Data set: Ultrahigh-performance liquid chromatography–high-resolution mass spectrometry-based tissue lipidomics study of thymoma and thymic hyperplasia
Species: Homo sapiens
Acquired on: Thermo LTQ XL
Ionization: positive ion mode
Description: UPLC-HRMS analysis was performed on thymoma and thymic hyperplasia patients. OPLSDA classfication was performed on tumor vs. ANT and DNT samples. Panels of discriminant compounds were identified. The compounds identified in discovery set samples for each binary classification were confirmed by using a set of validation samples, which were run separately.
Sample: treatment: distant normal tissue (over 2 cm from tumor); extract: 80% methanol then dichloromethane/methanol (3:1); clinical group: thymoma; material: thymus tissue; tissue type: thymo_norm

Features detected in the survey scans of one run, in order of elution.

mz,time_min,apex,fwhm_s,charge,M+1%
427.354,2.99,3.0e3,11,-,-
104.106,3.01,6.4e4,8,-,-
550.345,3.01,7.7e3,10,1,39
522.314,3.01,3.1e3,9,-,-
584.486,3.02,1.3e4,20,1,46
125.985,3.02,4.6e3,63,-,-
297.278,3.02,3.6e3,8,-,-
794.679,3.02,2.6e3,5,-,-
541.463,3.02,2.5e3,17,-,-
145.169,3.04,5.6e4,22,-,-
560.501,3.04,2.0e4,10,1,25
474.392,3.04,3.6e3,11,1,36
111.091,3.10,5.7e4,18,-,-
508.454,3.10,8.6e3,10,1,23
722.553,3.10,3.1e3,10,1,42
145.169,3.12,5.9e4,20,-,-
540.460,3.12,8.9e3,20,-,-
508.433,3.12,4.0e3,15,-,-
194.060,3.14,5.4e3,48,-,-
150.112,3.16,6.2e3,65,-,-
116.106,3.18,1.8e4,217,-,-
126.054,3.18,9.2e3,196,-,-
568.491,3.18,4.4e3,19,-,-
596.220,3.19,1.7e4,9,1,33
642.433,3.19,4.0e3,9,1,44
670.465,3.21,9.4e3,10,1,42
109.075,3.21,7.9e3,121,-,-
624.251,3.21,5.8e3,10,1,33
512.464,3.21,3.2e3,10,-,-
244.190,3.21,3.0e3,28,-,-
157.133,3.23,8.4e3,116,-,-
464.429,3.23,6.1e3,9,-,-
710.554,3.23,4.7e3,15,-,-
149.128,3.23,2.5e3,62,-,-
492.459,3.25,4.0e3,9,-,-
114.091,3.27,1.1e4,212,-,-
240.180,3.27,6.5e3,112,-,-
698.495,3.29,6.2e3,11,-,-
580.512,3.29,4.8e3,9,1,24
524.465,3.29,2.7e3,25,-,-
496.433,3.29,2.5e3,20,-,-
429.242,3.29,2.4e3,7,-,-
115.122,3.31,6.5e4,19,-,-
144.065,3.31,3.0e3,16,-,-
198.675,3.35,3.4e3,8,-,-
699.499,3.35,2.9e3,11,-,-
544.455,3.38,1.6e4,12,1,31
198.672,3.38,3.4e3,8,-,-
493.347,3.38,3.0e3,9,-,-
415.356,3.40,2.3e4,9,1,9
520.433,3.40,8.0e3,9,-,-
420.403,3.40,5.7e3,7,-,-
492.402,3.40,2.4e3,17,-,-
434.374,3.42,5.1e4,11,1,15
433.366,3.42,1.4e4,9,-,-
198.667,3.42,3.2e3,12,-,-
448.433,3.42,3.0e3,11,-,-
416.358,3.44,4.9e3,10,-,-
429.234,3.46,2.5e3,28,-,-
772.544,3.48,3.5e3,23,1,48
196.786,3.50,5.5e3,25,-,-
218.060,3.50,3.0e3,71,-,-
144.101,3.51,1.2e4,89,-,-
242.984,3.51,4.5e3,47,-,-
151.061,3.51,4.3e3,19,-,-
184.180,3.53,1.3e4,205,-,-
194.117,3.55,5.1e3,56,-,-
417.335,3.57,1.8e4,8,1,20
508.433,3.57,5.1e3,11,-,-
145.169,3.59,6.5e4,20,-,-
156.149,3.59,3.7e3,40,-,-
490.423,3.59,2.9e3,9,-,-
125.070,3.63,4.4e3,62,-,-
195.122,3.65,1.6e4,109,-,-
640.192,3.65,1.0e4,13,1,37
141.138,3.65,9.2e3,196,-,-
127.086,3.65,2.8e3,22,-,-
210.196,3.65,2.4e3,34,-,-
104.106,3.67,4.8e4,123,-,-
130.158,3.67,2.7e4,716,-,-
151.096,3.67,8.9e3,155,-,-
536.486,3.67,4.0e3,11,-,-
111.091,3.68,6.1e4,45,-,-
117.138,3.70,3.2e4,733,-,-
552.194,3.70,5.0e3,10,1,34
255.268,3.72,2.9e4,8,1,9
556.527,3.72,1.3e4,11,1,33
283.299,3.72,8.9e3,8,-,-
241.252,3.72,7.3e3,8,-,-
592.467,3.72,3.3e3,8,-,-
562.518,3.72,3.0e3,11,-,-
670.558,3.74,7.0e3,16,1,47
196.784,3.78,5.2e3,8,-,-
123.091,3.78,4.5e3,62,-,-
116.126,3.78,2.7e3,28,-,-
266.284,3.80,3.0e4,9,1,13
281.283,3.80,7.1e3,9,-,-
309.314,3.82,3.5e3,10,-,-
668.543,3.84,8.2e3,14,1,37
185.164,3.84,5.9e3,72,-,-
